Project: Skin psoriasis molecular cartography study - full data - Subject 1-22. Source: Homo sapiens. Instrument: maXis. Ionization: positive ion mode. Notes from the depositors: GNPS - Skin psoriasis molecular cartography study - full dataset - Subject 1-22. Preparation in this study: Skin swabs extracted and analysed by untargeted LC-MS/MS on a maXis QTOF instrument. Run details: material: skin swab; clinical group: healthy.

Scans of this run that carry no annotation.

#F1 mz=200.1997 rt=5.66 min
88.0757 (121), 114.1154 (52), 131.9738 (170), 181.1238 (115), 200.1981 (999)

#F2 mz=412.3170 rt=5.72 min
95.0892 (78), 103.0496 (167), 149.0279 (62), 161.1024 (79), 251.2274 (72), 260.9067 (61), 267.0978 (65), 269.2041 (51), 300.2005 (196), 309.2915 (64), 320.2601 (240), 321.2592 (33), 355.1461 (49), 361.2777 (69), 405.1692 (51), 410.2123 (40), 410.2863 (51), 412.3198 (999)

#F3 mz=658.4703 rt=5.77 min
101.0633 (999), 102.0621 (632), 117.0857 (539), 177.1127 (476), 192.1348 (531), 207.0118 (375), 218.1490 (421), 223.1496 (726), 283.1848 (468), 353.2308 (460), 368.1521 (609), 371.2300 (406), 443.2722 (414), 524.2751 (421), 575.3677 (390), 581.3264 (468), 641.4580 (476), 655.3345 (390)

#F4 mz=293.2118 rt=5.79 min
291.1949 (999)

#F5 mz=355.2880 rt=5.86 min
103.0733 (306), 108.0899 (285), 118.0827 (382), 147.1143 (341), 163.1438 (326), 164.1492 (235), 175.1538 (392), 179.1856 (306), 205.0358 (255), 245.2252 (673), 255.2202 (290), 263.2338 (999), 267.2126 (240), 281.0567 (240), 295.1935 (255), 331.2975 (866), 332.2053 (464), 337.2262 (265)

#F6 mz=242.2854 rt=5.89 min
155.1030 (999), 193.0316 (832), 201.2062 (620), 205.2077 (787)

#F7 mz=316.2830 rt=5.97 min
88.0731 (213), 106.0829 (352), 163.9861 (82), 166.1739 (153), 225.1513 (196), 230.9978 (182), 255.2359 (400), 270.1205 (105), 271.2515 (97), 275.1360 (122), 281.1248 (165), 298.2751 (179), 300.1599 (170), 307.1830 (54), 314.2387 (383), 316.2795 (999)

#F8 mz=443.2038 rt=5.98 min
89.0594 (59), 108.0899 (37), 111.0486 (36), 133.0898 (66), 195.1246 (99), 229.2133 (32), 257.1368 (32), 257.2460 (37), 285.1783 (35), 324.2519 (33), 363.2542 (36), 363.3125 (583), 364.3105 (132), 420.1952 (50), 423.3026 (33), 424.3304 (46), 440.3856 (42), 443.2019 (999)

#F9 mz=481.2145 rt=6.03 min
191.1355 (168), 252.2360 (189), 287.1915 (275), 339.1475 (200), 341.2660 (150), 368.1376 (257), 375.2375 (243), 376.2515 (89), 386.3002 (132), 401.2500 (168), 402.2617 (132), 419.2657 (307), 437.2176 (193), 461.2514 (118), 479.2948 (193), 481.2206 (999)

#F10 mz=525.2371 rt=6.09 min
124.0776 (104), 184.0695 (192), 222.1467 (103), 225.1590 (108), 230.1383 (106), 233.0686 (217), 241.1464 (98), 251.0783 (162), 259.1534 (120), 263.2411 (180), 287.1832 (170), 375.2456 (111), 385.2919 (244), 401.2550 (271), 402.2636 (131), 445.2812 (414), 523.3600 (133), 525.2379 (999)

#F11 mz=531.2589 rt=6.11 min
85.0382 (80), 134.0837 (51), 135.1189 (57), 140.0833 (63), 146.1232 (51), 149.0303 (70), 169.1934 (53), 177.1105 (52), 221.1340 (81), 259.1543 (53), 323.1432 (64), 393.2737 (60), 411.2981 (66), 451.3631 (296), 452.3651 (192), 529.3519 (64), 529.3856 (58), 531.2540 (999)

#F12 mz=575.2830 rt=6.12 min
149.0216 (30), 163.0905 (20), 169.1006 (20), 193.0475 (80), 195.1129 (17), 287.1443 (17), 317.2019 (16), 343.1015 (15), 385.0908 (65), 393.3069 (16), 399.2780 (16), 431.1673 (16), 455.3289 (63), 462.0204 (17), 495.3225 (22), 495.3850 (16), 544.3861 (17), 575.2833 (999)

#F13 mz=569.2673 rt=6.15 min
189.0467 (140), 225.1509 (81), 232.1350 (57), 233.0636 (115), 251.0782 (127), 269.1464 (62), 331.2181 (109), 335.2507 (54), 357.2366 (82), 375.2375 (96), 376.2368 (94), 401.2576 (55), 445.2783 (99), 489.3116 (287), 490.3151 (120), 491.3246 (65), 567.3329 (51), 569.2643 (999)

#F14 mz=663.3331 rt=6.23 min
117.0903 (15), 133.0858 (13), 177.1114 (9), 243.1193 (8), 287.1504 (10), 309.1284 (9), 499.3676 (10), 543.3856 (91), 544.3939 (34), 559.3766 (13), 563.4004 (15), 564.4056 (15), 583.3889 (10), 583.4383 (98), 584.4389 (18), 619.4094 (10), 661.4496 (122), 663.3346 (999)

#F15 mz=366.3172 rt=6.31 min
107.0748 (141), 133.0857 (116), 163.1445 (93), 195.1256 (249), 218.1013 (102), 227.2025 (74), 287.2437 (59), 345.2044 (46), 346.7914 (59), 347.2608 (75), 349.2970 (999), 350.2249 (26), 350.2991 (246), 353.0135 (34), 364.2623 (41)

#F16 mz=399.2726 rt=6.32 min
149.0204 (55), 161.1262 (91), 174.0514 (50), 175.1072 (40), 177.1099 (66), 189.1101 (47), 214.0941 (64), 238.2098 (94), 245.1473 (77), 265.1137 (58), 275.0587 (44), 297.2950 (53), 311.2980 (47), 324.3029 (51), 374.0338 (75), 382.2211 (51), 397.3064 (94), 399.2721 (999)

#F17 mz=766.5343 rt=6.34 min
115.0707 (119), 133.0849 (390), 157.0850 (99), 168.0372 (123), 177.1114 (274), 212.1394 (115), 247.2053 (272), 255.2405 (135), 265.1742 (99), 291.2321 (114), 309.1876 (112), 317.2509 (171), 336.2285 (146), 339.2214 (144), 396.2818 (117), 503.8211 (106), 711.4467 (105), 766.5375 (999)

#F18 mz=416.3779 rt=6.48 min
132.1017 (212), 133.0806 (37), 133.1046 (48), 163.0774 (28), 166.0992 (27), 177.1261 (26), 182.1649 (31), 201.1666 (30), 251.2421 (40), 271.1523 (86), 311.2955 (396), 312.2960 (51), 313.2966 (36), 315.2243 (40), 395.1585 (29), 397.2874 (40), 414.3362 (36), 416.3744 (999)

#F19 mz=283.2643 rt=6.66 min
83.0852 (200), 110.1041 (114), 161.1334 (91), 242.2522 (83), 264.2325 (151), 265.2492 (96), 281.0960 (94), 283.2657 (999)

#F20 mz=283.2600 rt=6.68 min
167.1535 (445), 216.0526 (380), 243.2533 (391), 246.2363 (510), 247.2466 (999), 258.1017 (434), 268.0674 (608)

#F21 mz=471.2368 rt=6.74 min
142.9436 (68), 189.1219 (140), 235.1972 (136), 285.2312 (78), 315.2025 (114), 369.2363 (84), 369.3046 (102), 391.2828 (106), 391.3296 (82), 392.3492 (72), 437.2126 (118), 452.3237 (66), 453.3161 (26), 456.3433 (98), 471.2366 (999)

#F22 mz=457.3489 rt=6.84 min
103.0546 (151), 125.0294 (77), 187.1016 (83), 225.8640 (77), 270.2465 (64), 279.2384 (104), 283.2663 (77), 285.1144 (66), 292.2074 (78), 295.2231 (90), 344.2673 (67), 351.1399 (67), 363.2817 (72), 385.1901 (66), 438.3477 (66), 455.2832 (78), 455.3211 (81), 457.3487 (999)

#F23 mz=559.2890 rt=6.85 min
89.0600 (99), 109.0999 (49), 117.0944 (66), 131.0732 (42), 133.0862 (302), 177.1137 (101), 220.1180 (34), 239.2388 (78), 243.1140 (35), 243.1508 (33), 283.1671 (41), 283.2641 (754), 284.2610 (73), 287.2028 (33), 309.1900 (55), 377.2266 (38), 479.3912 (166), 559.2897 (999)

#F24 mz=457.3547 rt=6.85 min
129.0705 (79), 137.1320 (53), 175.0756 (102), 197.1164 (85), 223.2130 (67), 270.2391 (81), 273.1981 (77), 283.2800 (88), 293.2165 (62), 297.1871 (54), 330.1961 (63), 362.3443 (62), 417.7002 (64), 437.3177 (96), 438.1803 (77), 441.3847 (53), 455.2928 (67), 457.3487 (999)

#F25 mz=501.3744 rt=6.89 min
89.0569 (81), 97.0643 (65), 101.0686 (109), 121.0813 (83), 133.0872 (104), 177.1024 (73), 195.1225 (84), 237.2195 (70), 239.2431 (92), 256.8716 (79), 277.0867 (83), 283.2681 (138), 337.2312 (83), 371.1980 (65), 415.0958 (89), 499.2133 (115), 499.3832 (73), 501.3805 (999)

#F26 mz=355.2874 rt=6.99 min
90.0402 (104), 95.0146 (165), 99.0915 (133), 113.0801 (124), 131.0888 (228), 143.0901 (121), 153.1224 (102), 179.1821 (148), 183.0512 (104), 264.2336 (131), 292.8850 (126), 313.2902 (274), 331.3062 (999), 332.3056 (463), 336.3043 (121), 349.3152 (204), 353.2716 (116), 353.3114 (179)

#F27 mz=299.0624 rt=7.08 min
97.9249 (72), 167.1420 (121), 172.1411 (157), 222.2339 (127), 225.0448 (292), 226.2247 (143), 227.0213 (63), 240.1184 (88), 248.9788 (143), 256.2634 (154), 256.2848 (154), 267.0022 (135), 281.0366 (146), 282.0569 (96), 283.0389 (270), 284.0281 (160), 285.0002 (132), 299.0603 (999)

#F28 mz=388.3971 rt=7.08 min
91.0554 (140), 113.0941 (83), 119.0805 (39), 131.8365 (20), 201.1695 (45), 211.1073 (37), 215.1324 (57), 284.9972 (48), 296.3260 (110), 297.3311 (49), 305.2177 (52), 353.3110 (39), 368.3814 (59), 386.3897 (43), 388.3943 (999)

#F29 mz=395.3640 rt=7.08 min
81.0664 (111), 97.0969 (170), 107.0687 (168), 138.9031 (90), 155.1753 (83), 159.1199 (88), 161.0580 (93), 173.1341 (163), 174.1388 (147), 175.0914 (152), 216.1235 (106), 217.9494 (114), 221.2376 (95), 228.1847 (83), 235.2004 (114), 337.3047 (114), 353.3383 (101), 395.3630 (999)

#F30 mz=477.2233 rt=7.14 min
146.0608 (55), 175.1444 (53), 251.0470 (241), 252.0483 (83), 254.1330 (70), 279.0734 (55), 280.0674 (53), 281.2432 (55), 300.2671 (62), 307.1142 (142), 308.1147 (94), 321.1867 (53), 363.1669 (57), 389.1630 (47), 419.2367 (205), 443.3217 (47), 475.1336 (57), 477.2256 (999)
